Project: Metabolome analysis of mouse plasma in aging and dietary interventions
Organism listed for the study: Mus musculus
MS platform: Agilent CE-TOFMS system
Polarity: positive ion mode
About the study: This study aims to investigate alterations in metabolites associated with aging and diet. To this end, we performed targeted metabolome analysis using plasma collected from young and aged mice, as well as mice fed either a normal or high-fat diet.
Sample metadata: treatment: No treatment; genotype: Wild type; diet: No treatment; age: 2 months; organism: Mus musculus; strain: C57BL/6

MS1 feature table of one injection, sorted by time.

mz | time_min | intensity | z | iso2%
68.067 | 17.98 | 2.5e3 | - | -
130.051 | 17.99 | 3.2e3 | - | -
87.081 | 17.99 | 2.5e3 | - | -
169.059 | 18.00 | 4.2e3 | - | -
66.258 | 18.02 | 7.7e3 | - | -
68.017 | 18.02 | 3.9e3 | - | -
369.295 | 18.02 | 3.6e3 | - | -
66.234 | 18.04 | 7.8e3 | - | -
65.836 | 18.09 | 1.1e4 | - | -
116.996 | 18.10 | 6.0e3 | - | -
135.002 | 18.10 | 5.8e3 | - | -
67.294 | 18.10 | 2.6e3 | - | -
117.087 | 18.12 | 9.6e3 | - | -
68.020 | 18.12 | 4.3e3 | - | -
66.803 | 18.14 | 3.5e3 | - | -
117.010 | 18.17 | 3.0e3 | - | -
267.228 | 18.18 | 2.5e3 | - | -
66.484 | 18.19 | 5.1e3 | - | -
66.997 | 18.19 | 3.2e3 | - | -
67.313 | 18.20 | 2.4e3 | - | -
116.986 | 18.21 | 4.8e3 | - | -
66.945 | 18.21 | 3.3e3 | - | -
65.514 | 18.24 | 2.4e4 | - | -
65.603 | 18.25 | 1.9e4 | - | -
67.247 | 18.25 | 2.8e3 | - | -
425.213 | 18.26 | 6.7e3 | 1 | -
66.371 | 18.26 | 6.1e3 | - | -
66.596 | 18.26 | 4.5e3 | - | -
66.182 | 18.27 | 1.2e4 | - | -
197.224 | 18.27 | 2.5e3 | - | -
149.011 | 18.29 | 2.3e4 | - | -
66.160 | 18.29 | 1.2e4 | - | -
66.230 | 18.29 | 8.2e3 | - | -
84.962 | 18.29 | 3.1e3 | - | -
97.202 | 18.29 | 2.6e3 | - | -
67.209 | 18.30 | 2.9e3 | - | -
87.080 | 18.34 | 2.5e3 | - | -
84.959 | 18.34 | 2.4e3 | - | -
104.071 | 18.35 | 5.3e3 | - | -
67.408 | 18.35 | 2.5e3 | - | -
148.062 | 18.36 | 1.5e4 | - | -
66.277 | 18.39 | 7.0e3 | - | -
65.705 | 18.41 | 1.5e4 | - | -
68.021 | 18.41 | 3.9e3 | - | -
66.181 | 18.42 | 1.2e4 | - | -
66.808 | 18.42 | 3.5e3 | - | -
241.035 | 18.44 | 5.4e3 | - | -
297.239 | 18.44 | 2.8e3 | - | -
147.076 | 18.44 | 2.7e3 | - | -
241.029 | 18.45 | 6.1e3 | - | -
66.945 | 18.45 | 3.3e3 | - | -
66.159 | 18.49 | 1.2e4 | - | -
67.180 | 18.51 | 3.3e3 | - | -
65.514 | 18.52 | 2.4e4 | - | -
162.990 | 18.52 | 4.0e3 | - | -
137.046 | 18.54 | 1.9e4 | 1 | -
66.253 | 18.54 | 7.7e3 | - | -
97.210 | 18.54 | 4.8e3 | - | -
83.149 | 18.54 | 3.2e3 | - | -
66.747 | 18.55 | 4.0e3 | - | -
116.997 | 18.56 | 4.7e3 | - | -
65.640 | 18.57 | 1.7e4 | - | -
66.028 | 18.57 | 8.5e3 | - | -
66.390 | 18.61 | 5.8e3 | - | -
66.502 | 18.65 | 5.0e3 | - | -
66.531 | 18.66 | 4.7e3 | - | -
167.087 | 18.67 | 1.0e4 | - | -
297.245 | 18.67 | 2.5e3 | - | -
311.260 | 18.68 | 3.7e3 | - | -
288.261 | 18.69 | 6.5e3 | 1 | -
117.010 | 18.70 | 2.9e3 | - | -
182.033 | 18.72 | 3.1e3 | - | -
135.002 | 18.76 | 4.7e3 | - | -
67.204 | 18.76 | 2.9e3 | - | -
97.215 | 18.76 | 2.5e3 | - | -
376.235 | 18.77 | 4.1e3 | - | -
66.888 | 18.77 | 3.4e3 | - | -
68.019 | 18.78 | 4.1e3 | - | -
67.332 | 18.78 | 2.5e3 | - | -
67.276 | 18.79 | 2.5e3 | - | -
87.081 | 18.82 | 2.5e3 | - | -
425.213 | 18.84 | 6.4e3 | 1 | -
97.212 | 18.84 | 2.9e3 | - | -
425.219 | 18.86 | 6.7e3 | 1 | -
67.025 | 18.88 | 3.2e3 | - | -
51.106 | 18.89 | 2.7e3 | - | -
66.296 | 18.91 | 6.8e3 | - | -
66.634 | 18.91 | 4.6e3 | - | -
66.761 | 18.91 | 3.8e3 | - | -
67.219 | 18.92 | 3.0e3 | - | -
116.986 | 18.94 | 5.3e3 | - | -
117.010 | 18.94 | 3.3e3 | - | -
65.514 | 18.95 | 2.4e4 | - | -
84.962 | 18.95 | 2.6e3 | - | -
66.596 | 18.96 | 4.4e3 | - | -
274.163 | 19.00 | 5.0e3 | - | -
66.935 | 19.00 | 3.4e3 | - | -
257.148 | 19.01 | 7.4e3 | - | -
135.002 | 19.01 | 5.4e3 | - | -
68.076 | 19.01 | 2.9e3 | - | -
140.071 | 19.02 | 6.4e3 | - | -
151.090 | 19.02 | 4.0e3 | - | -
65.765 | 19.04 | 1.3e4 | - | -
66.785 | 19.05 | 3.9e3 | - | -
66.860 | 19.06 | 3.4e3 | - | -
134.997 | 19.07 | 5.1e3 | - | -
66.399 | 19.08 | 5.9e3 | - | -
87.079 | 19.09 | 2.5e3 | - | -
149.007 | 19.12 | 2.3e4 | - | -
66.540 | 19.12 | 4.8e3 | - | -
65.912 | 19.14 | 9.9e3 | - | -
134.996 | 19.15 | 5.8e3 | - | -
66.615 | 19.18 | 4.4e3 | - | -
162.995 | 19.18 | 4.1e3 | - | -
175.108 | 19.18 | 2.9e3 | - | -
65.921 | 19.19 | 9.8e3 | - | -
311.254 | 19.19 | 4.8e3 | - | -
183.211 | 19.20 | 2.7e3 | - | -
65.635 | 19.22 | 1.7e4 | - | -
66.024 | 19.22 | 8.7e3 | - | -
149.007 | 19.24 | 2.3e4 | - | -
425.220 | 19.25 | 6.6e3 | - | -
67.162 | 19.25 | 3.4e3 | - | -
66.230 | 19.26 | 8.0e3 | - | -
68.021 | 19.27 | 4.1e3 | - | -
66.644 | 19.27 | 4.1e3 | - | -
67.256 | 19.27 | 2.9e3 | - | -
66.596 | 19.28 | 4.4e3 | - | -
66.160 | 19.29 | 1.2e4 | - | -
162.990 | 19.29 | 4.6e3 | - | -
135.001 | 19.36 | 6.0e3 | - | -
66.521 | 19.36 | 4.9e3 | - | -
84.962 | 19.36 | 3.2e3 | - | -
66.992 | 19.36 | 3.1e3 | - | -
68.071 | 19.36 | 2.7e3 | - | -
165.013 | 19.36 | 2.5e3 | - | -
164.984 | 19.36 | 2.5e3 | - | -
66.182 | 19.37 | 1.3e4 | - | -
65.986 | 19.39 | 8.7e3 | - | -
197.224 | 19.40 | 2.7e3 | - | -
134.996 | 19.44 | 6.6e3 | - | -
297.239 | 19.44 | 2.7e3 | - | -
66.964 | 19.45 | 3.2e3 | - | -
107.073 | 19.47 | 3.6e3 | - | -
66.568 | 19.48 | 4.6e3 | - | -
67.294 | 19.48 | 2.6e3 | - | -
144.104 | 19.50 | 6.6e3 | 1 | -
134.045 | 19.50 | 3.9e3 | - | -
135.001 | 19.51 | 4.7e3 | - | -
117.010 | 19.51 | 2.8e3 | - | -
84.962 | 19.52 | 2.9e3 | - | -
66.483 | 19.54 | 5.0e3 | - | -
67.162 | 19.54 | 3.3e3 | - | -
65.864 | 19.55 | 1.1e4 | - | -
65.991 | 19.56 | 8.5e3 | - | -
425.220 | 19.56 | 6.4e3 | - | -
162.995 | 19.56 | 3.3e3 | - | -
425.212 | 19.61 | 7.1e3 | - | -
66.907 | 19.62 | 3.3e3 | - | -
182.033 | 19.62 | 3.2e3 | - | -
182.038 | 19.64 | 3.0e3 | - | -
66.160 | 19.66 | 1.3e4 | - | -
66.333 | 19.66 | 6.6e3 | - | -
66.756 | 19.66 | 3.9e3 | - | -
425.220 | 19.67 | 6.5e3 | - | -
97.202 | 19.67 | 2.6e3 | - | -
68.021 | 19.68 | 4.0e3 | - | -
67.266 | 19.70 | 2.8e3 | - | -
197.224 | 19.71 | 2.6e3 | - | -
425.213 | 19.72 | 6.3e3 | - | -
83.149 | 19.72 | 3.0e3 | - | -
197.229 | 19.74 | 2.5e3 | - | -
66.587 | 19.75 | 4.7e3 | - | -
65.747 | 19.77 | 1.3e4 | - | -
66.196 | 19.77 | 9.7e3 | - | -
66.160 | 19.78 | 1.3e4 | - | -
66.469 | 19.78 | 5.4e3 | - | -
68.018 | 19.78 | 3.6e3 | - | -
162.995 | 19.78 | 3.0e3 | - | -
66.230 | 19.79 | 8.3e3 | - | -
66.785 | 19.80 | 3.7e3 | - | -
66.427 | 19.81 | 5.7e3 | - | -
67.162 | 19.82 | 3.5e3 | - | -
68.023 | 19.84 | 3.9e3 | - | -
116.986 | 19.85 | 4.6e3 | - | -
162.990 | 19.87 | 4.3e3 | - | -
51.106 | 19.87 | 2.7e3 | - | -
67.025 | 19.89 | 3.2e3 | - | -
158.106 | 19.91 | 4.1e3 | - | -
83.149 | 19.91 | 2.8e3 | - | -
267.228 | 19.91 | 2.5e3 | - | -
65.986 | 19.92 | 8.7e3 | - | -
66.229 | 19.92 | 8.6e3 | - | -
65.709 | 19.96 | 1.5e4 | - | -
107.072 | 19.96 | 3.7e3 | - | -
183.215 | 19.97 | 2.5e3 | - | -
67.347 | 19.98 | 2.5e3 | - | -
162.990 | 19.99 | 4.1e3 | - | -
116.996 | 20.00 | 5.2e3 | - | -
66.625 | 20.00 | 4.4e3 | - | -
